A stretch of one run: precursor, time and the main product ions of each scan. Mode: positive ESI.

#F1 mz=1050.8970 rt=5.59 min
86.095 212
120.079 571
136.074 324
169.133 165
183.147 194
187.140 999
197.125 191
211.141 191
215.136 400
226.114 129
231.168 245
278.146 180
292.126 144
296.155 152
367.223 138
395.219 195
526.263 152
730.938 174

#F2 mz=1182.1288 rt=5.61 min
120.079 518
136.076 283
169.130 410
187.142 999
197.127 321
211.143 305
215.135 370
226.115 260
231.165 417
395.224 300
441.300 338
526.256 318
615.864 326
730.944 444
731.443 288
1014.187 413
1151.681 509
1152.683 306

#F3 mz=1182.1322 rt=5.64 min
120.078 396
136.074 371
169.132 209
187.141 999
197.127 310
215.134 518
231.167 374
395.222 273
421.166 236
441.302 240
673.331 196
730.943 310
731.445 328
1014.188 313
1014.524 276
1014.852 245
1151.678 279
1152.683 197

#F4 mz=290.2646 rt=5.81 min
88.075 65
118.085 138
242.245 999
243.246 85
272.252 52
290.264 356

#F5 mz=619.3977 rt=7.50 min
227.202 39
289.941 44
331.949 104
333.942 43
351.954 62
373.964 38
393.967 185
413.972 103
415.968 116
455.982 154
457.979 76
475.988 150
477.983 359
478.984 38
540.001 878
541.006 78
558.011 324
619.395 999

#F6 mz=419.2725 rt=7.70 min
118.085 60
293.130 38
297.276 23
321.201 21
333.161 21
339.217 160
340.219 51
357.230 112
419.272 999

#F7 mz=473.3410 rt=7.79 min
470.321 128
471.323 51
473.340 999

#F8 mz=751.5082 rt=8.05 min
750.492 50
751.511 999

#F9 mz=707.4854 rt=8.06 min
73.029 21
707.485 999

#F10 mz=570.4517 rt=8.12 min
89.058 528
133.084 999
177.109 567
178.113 102
221.136 99
327.191 82
371.224 402
372.220 141

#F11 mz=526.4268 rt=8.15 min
89.060 507
133.084 999
177.109 249
327.197 568
328.201 128

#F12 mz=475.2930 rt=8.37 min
147.116 37
251.044 999
252.047 150
307.106 802
308.110 205
325.117 35
363.168 699
364.171 308
365.181 32
419.226 61
420.236 34

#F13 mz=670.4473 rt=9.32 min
667.400 50
670.452 999

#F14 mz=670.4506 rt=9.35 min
135.004 48
622.026 66
667.403 60
670.449 999

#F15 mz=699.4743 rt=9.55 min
698.472 102
698.957 47
699.470 999
699.973 823

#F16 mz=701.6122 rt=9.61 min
355.297 149
384.323 999
385.327 341
386.329 53
401.351 542
402.357 149
665.589 408
666.597 191
667.602 43
698.462 115
698.966 85
699.467 246
699.974 215

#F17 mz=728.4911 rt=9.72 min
563.376 53
728.493 999

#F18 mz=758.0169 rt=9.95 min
184.071 65
755.437 52
756.493 120
758.015 999

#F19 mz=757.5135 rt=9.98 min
184.070 75
284.812 42
755.453 54
757.513 999

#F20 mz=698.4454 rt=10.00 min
311.291 47
675.442 61
675.946 54
698.447 999

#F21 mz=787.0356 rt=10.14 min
184.069 50
389.252 42
447.284 28
505.319 25
621.420 29
785.524 63
787.036 999

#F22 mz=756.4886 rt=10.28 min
87.044 34
184.072 54
475.294 34
591.367 53
733.481 36
733.973 34
756.487 999

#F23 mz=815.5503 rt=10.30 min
186.129 28
389.248 24
505.340 24
563.366 35
815.558 999

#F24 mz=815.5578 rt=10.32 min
117.092 30
157.103 19
175.130 18
190.903 19
313.198 24
389.245 38
447.287 18
506.332 21
563.376 23
621.414 26
679.456 22
737.497 16
815.553 999

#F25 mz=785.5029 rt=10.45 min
87.045 23
184.071 43
200.120 46
284.812 23
417.243 36
475.287 23
762.503 27
763.028 25
785.509 999

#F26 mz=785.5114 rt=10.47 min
87.043 51
184.069 35
190.899 30
200.123 26
475.281 42
533.334 28
762.508 71
763.501 31
785.510 999

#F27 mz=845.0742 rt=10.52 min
117.089 19
157.102 36
175.128 18
233.172 25
389.254 33
447.297 40
505.325 28
563.374 18
621.419 24
679.459 31
843.493 27
843.566 136
845.078 999

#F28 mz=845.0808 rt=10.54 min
117.089 41
186.120 25
302.206 16
389.249 23
447.294 30
505.329 37
563.377 27
621.427 19
679.455 33
737.507 16
738.509 17
795.543 21
843.569 120
845.078 999

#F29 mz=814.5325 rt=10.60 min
190.897 26
284.813 24
417.242 29
475.288 27
591.373 50
649.422 28
707.457 34
765.506 24
792.035 32
814.533 999

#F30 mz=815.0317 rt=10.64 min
200.117 29
417.241 41
475.285 44
707.451 44
791.529 44
792.024 26
792.527 26
815.033 999

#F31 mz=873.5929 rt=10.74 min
117.091 49
175.133 44
186.126 35
190.903 26
389.245 28
505.340 34
563.374 31
621.417 32
679.463 23
795.544 26
873.600 999

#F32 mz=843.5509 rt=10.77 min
87.045 42
117.089 21
203.127 35
417.228 24
475.294 38
533.328 38
649.416 29
707.456 44
765.492 43
820.549 22
821.543 23
841.070 22
843.552 999

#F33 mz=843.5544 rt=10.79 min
87.044 20
157.123 23
200.123 49
341.189 23
359.205 21
417.245 31
475.284 43
531.323 22
533.330 35
649.403 26
707.445 24
766.500 22
823.526 20
841.572 19
843.552 999

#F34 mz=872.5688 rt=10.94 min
87.044 20
99.080 29
203.123 25
233.172 15
261.174 15
359.203 16
417.251 31
475.287 38
533.329 27
591.359 23
707.456 35
765.498 18
823.543 18
824.531 18
870.097 22
872.571 999

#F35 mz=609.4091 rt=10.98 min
563.373 39
607.526 29
609.408 999

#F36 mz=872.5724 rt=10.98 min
87.044 29
341.196 25
475.286 35
533.327 40
649.411 31
707.468 30
765.499 21
849.574 24
870.597 31
872.572 999

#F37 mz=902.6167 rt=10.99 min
206.139 30
215.140 34
447.290 35
505.330 33
621.416 28
680.458 26
737.492 25
795.541 28
900.649 24
902.620 999

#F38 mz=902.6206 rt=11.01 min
99.080 28
117.091 30
157.103 36
175.131 33
331.220 20
389.250 25
447.279 23
563.367 35
621.415 24
679.470 23
737.504 21
738.506 22
902.618 999

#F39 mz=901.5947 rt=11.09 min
87.043 23
117.091 18
200.122 27
417.246 29
475.289 50
533.323 28
591.361 38
649.413 34
765.486 33
823.539 31
881.580 21
899.620 31
901.594 999

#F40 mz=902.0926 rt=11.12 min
87.043 19
200.120 23
229.143 21
417.244 44
475.285 43
533.326 39
591.358 27
649.408 24
707.449 28
708.452 16
765.493 30
766.497 19
823.536 29
824.536 15
825.549 16
899.608 25
900.137 16
902.093 999

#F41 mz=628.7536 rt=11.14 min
409.267 52
505.338 64
625.377 55
628.754 999

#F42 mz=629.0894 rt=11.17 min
409.257 25
447.289 30
496.837 22
505.326 21
629.089 999

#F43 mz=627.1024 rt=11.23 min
409.262 144
467.315 153
505.337 161
525.352 132
621.416 118
624.033 999
624.393 184
625.034 147
625.378 119

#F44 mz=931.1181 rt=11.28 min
99.080 24
115.074 29
157.118 16
200.118 16
417.243 33
475.290 21
505.334 20
533.325 32
591.363 25
649.407 19
707.453 27
765.494 23
823.516 24
824.533 15
882.580 18
908.120 23
928.636 36
931.116 999

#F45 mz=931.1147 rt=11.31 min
99.080 18
200.119 22
475.280 14
533.333 32
591.363 32
592.369 18
649.418 33
707.454 38
765.503 24
766.514 15
823.530 20
824.537 20
881.576 16
908.114 24
928.141 17
928.633 23
929.147 17
931.116 999

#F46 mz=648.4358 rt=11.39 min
389.244 36
447.291 40
448.291 26
505.335 43
648.437 999

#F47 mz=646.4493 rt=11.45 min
331.196 380
351.224 838
380.247 409
389.248 668
409.263 614
447.282 541
496.331 546
563.378 414
588.698 419
621.418 629
632.081 546
632.424 999

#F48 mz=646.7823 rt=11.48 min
117.092 534
175.126 465
389.248 437
409.265 965
409.767 545
417.252 460
447.290 613
467.310 465
496.334 636
563.372 607
632.083 999
632.414 601
632.759 471

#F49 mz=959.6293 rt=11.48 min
99.079 24
200.119 25
371.245 23
475.284 37
533.322 46
649.413 23
707.451 58
765.496 24
766.504 23
823.546 36
957.146 32
957.657 36
959.633 999

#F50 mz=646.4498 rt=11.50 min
117.091 551
176.067 590
351.220 442
380.249 764
389.254 606
409.258 595
417.246 797
447.295 999
467.805 600
525.856 442
563.369 502
591.364 437
621.412 573
632.080 524
632.414 748
632.749 737

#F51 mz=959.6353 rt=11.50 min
81.031 30
87.044 34
99.078 41
157.101 29
157.122 46
176.065 27
229.147 28
417.244 25
475.289 34
534.329 41
592.371 35
649.415 46
707.460 36
823.541 26
957.173 33
957.657 44
959.634 999

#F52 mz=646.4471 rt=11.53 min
389.253 871
409.767 830
417.243 508
423.263 538
438.285 532
563.371 561
591.356 538
621.419 497
632.077 999
632.414 502
632.767 543

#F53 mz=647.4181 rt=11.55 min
87.043 64
197.113 75
203.136 66
447.288 61
632.411 71
647.419 999

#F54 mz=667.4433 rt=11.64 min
162.049 41
311.288 30
475.287 48
651.440 42
667.443 999

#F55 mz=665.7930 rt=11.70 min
135.001 675
136.061 837
157.104 540
175.130 635
176.068 614
417.229 709
423.266 716
447.293 749
448.294 567
467.301 554
475.285 999
496.323 918
496.823 520
651.435 992
651.768 932
652.104 648
652.426 790
663.468 520

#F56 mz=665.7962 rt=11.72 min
87.044 514
117.089 456
186.124 509
380.252 432
389.246 447
409.269 634
409.770 413
438.285 581
467.305 456
467.817 399
475.292 394
533.318 451
563.372 423
591.366 706
651.430 908
651.769 999
652.102 845
652.766 432

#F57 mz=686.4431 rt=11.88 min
176.066 64
394.241 38
452.791 42
475.283 46
591.367 35
668.117 31
670.792 72
671.120 79
671.455 52
683.439 38
686.446 999

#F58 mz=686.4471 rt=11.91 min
87.044 38
135.007 25
423.256 30
452.281 33
475.287 37
533.319 22
539.357 30
591.376 22
667.784 21
670.754 20
671.110 69
671.775 22
683.447 37
684.444 29
686.445 999

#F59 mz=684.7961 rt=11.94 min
87.044 463
117.089 554
135.004 470
162.046 578
176.064 572
200.120 518
394.243 686
417.245 554
452.281 993
452.782 764
475.287 541
559.517 500
591.366 523
649.413 505
670.779 505
671.119 999

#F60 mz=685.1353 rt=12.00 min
129.986 356
176.069 339
380.249 407
394.245 429
409.263 407
447.296 360
481.310 339
559.512 326
563.384 339
670.782 999
671.103 768
679.458 510
683.439 549

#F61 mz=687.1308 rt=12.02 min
135.000 21
157.101 24
158.962 18
176.061 22
351.225 19
409.261 16
447.278 21
467.305 29
496.325 28
525.843 21
559.511 26
621.410 17
643.026 17
671.111 36
671.447 18
685.430 142
685.522 17
687.131 999

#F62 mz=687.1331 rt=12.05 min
135.003 22
176.064 38
351.722 23
380.249 16
380.747 16
389.250 16
409.262 19
438.288 26
447.305 19
496.328 37
525.348 26
533.333 16
563.370 19
621.423 21
671.451 21
685.431 105
687.132 999

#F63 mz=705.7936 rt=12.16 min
87.044 43
90.975 30
135.000 35
162.048 36
176.064 46
418.253 29
423.779 28
452.280 28
475.280 39
481.304 28
510.321 28
649.410 41
686.801 40
687.129 31
690.119 31
690.459 77
690.811 38
705.795 999

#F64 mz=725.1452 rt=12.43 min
134.997 50
452.291 44
685.439 107
706.148 73
706.481 80
706.813 52
709.464 59
709.803 103
710.152 80
725.145 999

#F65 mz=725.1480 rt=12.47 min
135.002 46
176.064 72
481.299 62
510.826 54
685.436 50
706.148 84
706.469 85
707.146 57
709.475 88
709.791 44
710.478 47
725.145 999

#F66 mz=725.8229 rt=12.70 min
135.000 40
270.978 40
438.295 36
496.328 39
685.434 58
686.440 44
725.824 999

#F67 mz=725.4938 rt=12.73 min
135.000 120
176.065 50
409.262 57
679.471 53
685.443 94
686.437 50
725.494 999

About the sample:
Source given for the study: food metagenome
Mass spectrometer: maXis
Study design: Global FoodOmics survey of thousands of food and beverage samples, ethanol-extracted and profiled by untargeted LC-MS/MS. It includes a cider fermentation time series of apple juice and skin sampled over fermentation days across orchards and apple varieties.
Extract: ethanol-water
Material: food
Method: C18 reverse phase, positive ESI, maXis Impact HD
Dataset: GFOP - Food - Plate1-26;28
